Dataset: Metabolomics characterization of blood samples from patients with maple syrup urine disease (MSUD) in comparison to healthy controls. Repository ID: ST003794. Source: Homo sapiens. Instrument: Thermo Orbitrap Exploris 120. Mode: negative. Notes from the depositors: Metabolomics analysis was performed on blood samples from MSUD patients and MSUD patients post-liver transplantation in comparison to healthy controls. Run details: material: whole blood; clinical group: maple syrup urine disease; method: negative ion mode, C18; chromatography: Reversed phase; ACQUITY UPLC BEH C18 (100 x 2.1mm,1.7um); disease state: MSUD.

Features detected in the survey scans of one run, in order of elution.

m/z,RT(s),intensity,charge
66.2382,25,1.9e5,-
289.0678,25,1.8e5,-
396.9040,25,1.1e5,-
67.2167,25,1.1e5,-
540.9768,25,8.6e4,-
80.0016,25,8.5e4,-
648.9742,25,7.7e4,-
879.9196,25,7.4e4,-
271.0572,25,6.9e4,-
288.9968,25,5.8e4,-
148.9646,25,5.4e4,-
286.0680,25,5.1e4,-
426.0785,25,4.9e4,-
687.9972,26,7.4e5,1
678.9850,26,5.6e5,1
111.0088,26,5.4e5,-
75.0088,26,3.5e5,-
612.9625,26,3.2e5,-
380.0153,26,3.0e5,-
631.0797,26,2.8e5,-
304.0788,26,2.4e5,-
360.9707,26,2.3e5,-
477.0765,26,1.6e5,-
211.0013,26,1.6e5,-
418.0299,26,1.5e5,-
594.9897,26,1.4e5,-
241.0119,26,1.4e5,-
379.0503,26,1.3e5,-
84.7476,26,1.3e5,-
288.9873,26,1.0e5,-
352.9680,26,9.1e4,-
953.9563,26,8.9e4,-
136.0265,26,8.5e4,-
669.0260,26,7.5e4,-
378.8962,26,7.3e4,-
678.0386,26,7.3e4,-
370.9787,26,7.1e4,-
396.9944,26,6.8e4,-
574.9376,26,6.7e4,-
344.0057,26,6.1e4,-
275.0174,26,6.9e5,1
120.0316,26,5.6e5,-
196.8854,26,4.6e5,-
686.9993,26,2.6e5,-
697.0094,26,1.9e5,-
372.9849,26,1.4e5,-
298.9302,26,1.3e5,-
267.9004,26,1.3e5,-
696.0112,26,9.2e4,-
393.0077,26,8.5e4,-
179.8826,26,7.8e4,-
290.9678,26,7.8e4,-
123.0187,26,7.0e4,-
144.9599,26,6.9e4,-
291.0938,26,6.2e4,-
405.0278,26,5.9e4,-
286.9093,26,5.7e4,-
124.0404,26,5.4e4,-
227.2017,26,4.5e4,-
269.9158,26,6.8e5,-
436.9562,26,5.3e5,1
306.9399,26,4.9e5,-
232.9395,26,4.5e5,-
295.8936,26,2.5e5,-
275.0885,26,2.4e5,-
66.0098,26,2.0e5,-
640.0919,26,1.4e5,-
306.9607,26,1.3e5,-
180.9000,26,1.2e5,-
389.9533,26,1.1e5,-
457.6031,26,1.1e5,-
246.9552,26,9.0e4,-
96.0203,26,7.1e4,-
121.0296,26,6.1e4,-
171.9469,26,5.0e4,-
242.9913,26,4.5e4,-
304.9821,27,7.6e5,-
354.0612,27,5.8e5,1
88.9880,27,4.8e5,-
318.5118,27,3.3e5,-
445.9684,27,2.7e5,-
579.0271,27,2.4e5,-
261.0729,27,2.4e5,-
215.9367,27,2.2e5,-
444.9704,27,1.8e5,-
524.9824,27,1.7e5,-
369.8939,27,1.7e5,-
247.0572,27,1.5e5,-
296.8201,27,1.3e5,-
275.8165,27,1.2e5,-
171.9105,27,1.1e5,-
320.9593,27,1.0e5,-
452.9606,27,9.8e4,-
639.0940,27,9.5e4,-
369.8763,27,8.8e4,-
479.9485,27,7.5e4,-
138.9707,27,7.4e4,-
494.9711,27,6.8e4,-
331.9479,27,5.6e5,-
517.9989,27,3.5e5,-
508.9869,27,3.4e5,1
405.9482,27,2.8e5,-
98.9559,27,2.4e5,-
311.8709,27,2.1e5,-
385.8711,27,2.0e5,-
287.9216,27,1.9e5,-
319.0437,27,1.7e5,-
210.0285,27,1.6e5,-
359.0054,27,1.6e5,-
386.0334,27,1.5e5,-
517.0013,27,1.4e5,-
499.0282,27,7.2e4,-
599.0187,27,6.6e4,-
256.9775,27,6.2e4,-
98.9643,27,4.8e4,-
356.9901,27,5.1e5,-
362.9289,27,3.8e5,-
326.9795,27,3.6e5,-
446.9749,27,1.9e5,-
272.0000,27,1.3e5,-
289.9956,27,1.1e5,-
389.0603,27,7.7e5,-
444.9801,27,6.5e5,-
154.8687,27,5.0e5,-
436.9657,27,4.0e5,-
326.9889,27,3.9e5,-
543.9550,27,3.5e5,-
427.0072,27,2.6e5,-
638.0310,27,2.3e5,-
289.0330,27,1.8e5,-
447.0310,27,1.2e5,-
118.0159,27,9.9e4,-
402.9947,27,8.9e4,-
364.0821,27,7.8e4,-
216.9284,28,7.0e5,-
197.8950,28,6.7e5,-
244.0228,28,6.0e5,-
352.9968,28,5.5e5,-
101.0244,28,5.1e5,-
286.9266,28,4.6e5,-
138.8901,28,4.3e5,-
140.0118,28,3.8e5,-
358.9478,28,3.5e5,-
105.0192,28,3.5e5,-
251.9891,28,3.3e5,-
314.9057,28,3.2e5,-
171.0064,28,3.2e5,-
300.0491,28,3.0e5,-
230.0071,28,2.7e5,-
198.9179,28,2.1e5,-
198.8932,28,1.9e5,-
179.8921,28,1.7e5,-
270.9202,28,1.6e5,-
317.0279,28,1.3e5,-
205.0353,28,1.3e5,-
315.0124,28,1.1e5,-
292.0810,28,9.9e4,-
175.0248,28,8.7e4,-
462.0672,28,8.6e4,-
193.0354,28,7.6e5,-
102.0560,28,6.8e5,-
189.9889,28,6.0e5,-
158.9391,28,5.8e5,-
161.0455,28,5.4e5,-
203.0673,28,4.7e5,-
217.0830,28,4.3e5,-
71.0138,28,3.8e5,-
98.9738,28,3.4e5,-
247.0936,28,3.4e5,-
215.0673,28,3.3e5,-
131.0350,28,3.1e5,-
354.9938,28,2.9e5,-
233.0779,28,2.8e5,-
360.9708,28,2.3e5,-
286.9340,28,2.3e5,-
219.0622,28,2.2e5,-
73.0295,28,2.0e5,-
72.9931,28,1.7e5,-
210.9313,28,1.4e5,-
332.9548,28,1.3e5,-
219.9784,28,7.1e5,-
168.0279,28,3.5e5,-
112.8971,28,6.5e5,-
150.8868,28,4.6e5,-
425.0807,28,4.5e5,-
147.9588,28,1.7e5,-
121.0156,28,1.5e5,-
372.8824,29,7.7e5,-
131.0462,29,7.6e5,-
290.8793,29,7.1e5,-
370.8850,29,7.1e5,-
364.8118,29,6.9e5,-
266.8347,29,6.2e5,-
264.8376,29,6.0e5,-
306.8533,29,5.9e5,-
346.8406,29,5.9e5,-
272.9081,29,5.6e5,-
304.8561,29,5.6e5,-
181.9660,29,5.4e5,-
498.8765,29,4.9e5,-
280.9787,29,4.4e5,-
442.9165,29,4.1e5,-
374.8408,29,3.9e5,-
197.9400,29,3.9e5,-
274.8665,29,3.7e5,-
274.9053,29,3.5e5,-
198.9756,29,3.2e5,-
314.8849,29,6.9e5,-
396.9270,29,6.7e5,-
408.9675,29,6.3e5,-
282.9370,29,6.3e5,-
378.9557,29,6.1e5,-
426.9393,29,5.4e5,-
478.8912,29,5.2e5,-
506.9446,29,5.2e5,-
300.9083,29,5.1e5,-
398.8854,29,5.0e5,-
468.8621,29,4.9e5,-
230.9234,29,4.6e5,-
484.8361,29,4.6e5,-
472.8180,29,4.6e5,-
372.8434,29,4.3e5,-
476.9328,29,4.2e5,-
404.8305,29,4.2e5,-
566.8394,29,4.1e5,-
522.9193,29,4.0e5,-
414.8594,29,3.8e5,-
298.9498,29,3.8e5,-
486.8336,29,3.7e5,-
470.8593,29,3.6e5,-
470.8204,29,3.5e5,-
290.8404,29,3.4e5,-
382.9113,29,3.3e5,-
454.8466,29,2.9e5,-
388.8174,29,2.9e5,-
216.9466,29,2.8e5,-
410.9648,29,2.8e5,-
284.8952,29,2.6e5,-
502.8075,29,2.6e5,-
466.9621,29,2.4e5,-
133.9498,29,1.5e5,-
300.8692,29,1.2e5,-
418.9959,29,7.7e5,-
330.8980,29,7.6e5,-
628.9663,29,7.3e5,-
590.8837,29,7.2e5,-
213.0493,29,7.1e5,-
186.0174,29,7.1e5,-
420.9721,29,6.5e5,-
510.8780,29,6.0e5,-
516.9725,29,6.0e5,-
532.9473,29,5.8e5,-
406.9168,29,5.7e5,-
494.9041,29,5.6e5,-
428.8751,29,5.6e5,-
412.8621,29,5.4e5,-
422.9304,29,5.1e5,-
240.9523,29,5.0e5,-
606.8581,29,5.0e5,-
396.9794,29,4.9e5,-
548.8989,29,4.8e5,-
292.9658,29,4.8e5,-
417.0377,29,4.7e5,-
524.8548,29,4.6e5,-
515.0148,29,4.5e5,-
172.0018,29,4.3e5,-
452.9201,29,4.2e5,-
478.9828,29,4.0e5,-
316.8822,29,3.6e5,-
240.9921,29,3.5e5,-
256.9661,29,3.2e5,-
340.9274,29,3.0e5,-
524.9165,29,2.9e5,-
438.9040,29,2.6e5,-
584.8106,29,2.5e5,-
229.0596,29,2.2e5,-
243.0753,29,2.1e5,-
381.0056,30,5.9e5,-
253.0306,30,5.4e5,-
218.9944,30,4.9e5,-
229.0233,30,4.3e5,-
203.0205,30,3.7e5,-
202.0123,30,3.4e5,-
384.9589,30,2.9e5,-
284.9868,30,2.4e5,-
148.9801,30,2.3e5,-
164.9547,30,2.3e5,-
301.0004,30,2.2e5,-
655.1089,30,7.6e5,-
807.0156,30,6.0e5,-
202.0263,30,5.0e5,-
791.0419,30,4.1e5,-
327.0508,30,4.1e5,-
191.9844,30,2.4e5,-
271.1035,30,6.6e5,-
203.0822,30,6.3e5,-
604.0701,30,5.3e5,-
67.9052,30,5.0e5,-
359.1195,30,4.5e5,-
782.9708,30,3.9e5,-
131.0826,30,3.7e5,-
72.1226,30,3.4e5,-
277.0331,30,3.3e5,-
335.5396,30,3.1e5,-
176.0096,30,2.6e5,-
112.0153,30,1.4e5,-
285.9895,30,3.0e5,-
311.1461,30,2.2e5,-
367.1054,30,2.1e5,-
219.0455,30,1.8e5,-
188.0106,30,1.5e5,-
287.0522,31,2.1e5,-
191.0197,31,1.6e5,-
88.0121,31,7.3e5,-
184.9858,31,6.2e5,-
154.9962,31,3.9e5,-
102.0560,31,2.1e5,-
174.9547,31,1.1e5,-
400.0067,31,7.2e5,-
210.0384,31,3.8e5,-
116.0353,31,2.6e5,-
482.1023,31,2.3e5,-
300.0396,31,9.4e4,-
422.9696,31,7.7e5,-
348.0369,31,6.4e5,-
400.0920,31,5.2e5,-
460.9256,31,4.1e5,-
468.9571,31,4.1e5,-
742.0685,31,3.9e5,-
214.0236,31,3.1e5,-
444.9516,31,3.1e5,-
155.0462,31,2.3e5,-
212.0208,31,2.0e5,-
429.0305,31,1.7e5,-
227.9948,31,1.4e5,-
117.9287,31,1.0e5,-
117.0195,31,8.5e4,-
212.0653,32,7.0e5,-
381.9884,32,6.7e5,-
401.1301,32,6.4e5,-
228.0392,32,6.2e5,-
168.0181,32,6.2e5,-
136.8917,32,6.0e5,-
366.0142,32,4.9e5,-
203.9947,32,4.8e5,-
189.0404,32,4.4e5,-
387.1144,32,4.2e5,-
272.0888,32,4.1e5,-
188.0208,32,3.6e5,-
442.0095,32,3.5e5,-
133.0142,32,2.5e5,-
157.9010,32,2.5e5,-
235.9736,32,2.4e5,-
221.0667,32,2.1e5,-
198.0496,32,1.9e5,-
205.9918,32,1.9e5,-
499.1073,32,1.9e5,-
277.0510,32,1.8e5,-
222.1347,32,1.6e5,-
80.0016,32,1.1e5,-
281.0879,32,8.4e4,-
133.0506,32,6.7e4,-
275.0540,32,6.4e5,-
463.9781,32,6.2e5,-
212.0331,32,5.2e5,-
404.0144,32,4.8e5,-
421.9856,32,4.5e5,-
419.9625,32,4.4e5,-
380.0092,32,4.2e5,-
187.0193,32,3.9e5,-
403.9882,32,3.7e5,-
196.0591,32,3.6e5,-
542.0100,32,3.4e5,-
209.0667,32,3.4e5,-
222.0983,32,2.2e5,-
245.1143,32,2.2e5,-
187.9893,32,1.5e5,-
382.0062,32,1.3e5,-
203.0297,32,7.5e4,-
201.1245,32,6.1e5,-
203.0231,32,5.3e5,-
168.0779,32,2.4e5,-
178.9782,32,2.2e5,-
197.0222,32,2.1e5,-
245.0779,32,1.0e5,-
495.9181,32,9.5e4,-
134.0346,32,7.6e4,-
176.9811,33,5.3e5,-
253.0929,33,3.6e5,-
220.0826,33,2.5e5,-
280.1402,33,1.7e5,-
251.0773,33,1.3e5,-
202.9874,33,9.5e4,-
283.1035,33,4.6e5,-
200.0331,33,3.9e5,-
331.0785,33,1.5e5,-
354.9430,33,1.5e5,-
156.9864,33,1.4e5,-
183.0524,33,1.2e5,-
334.6943,33,1.1e5,-
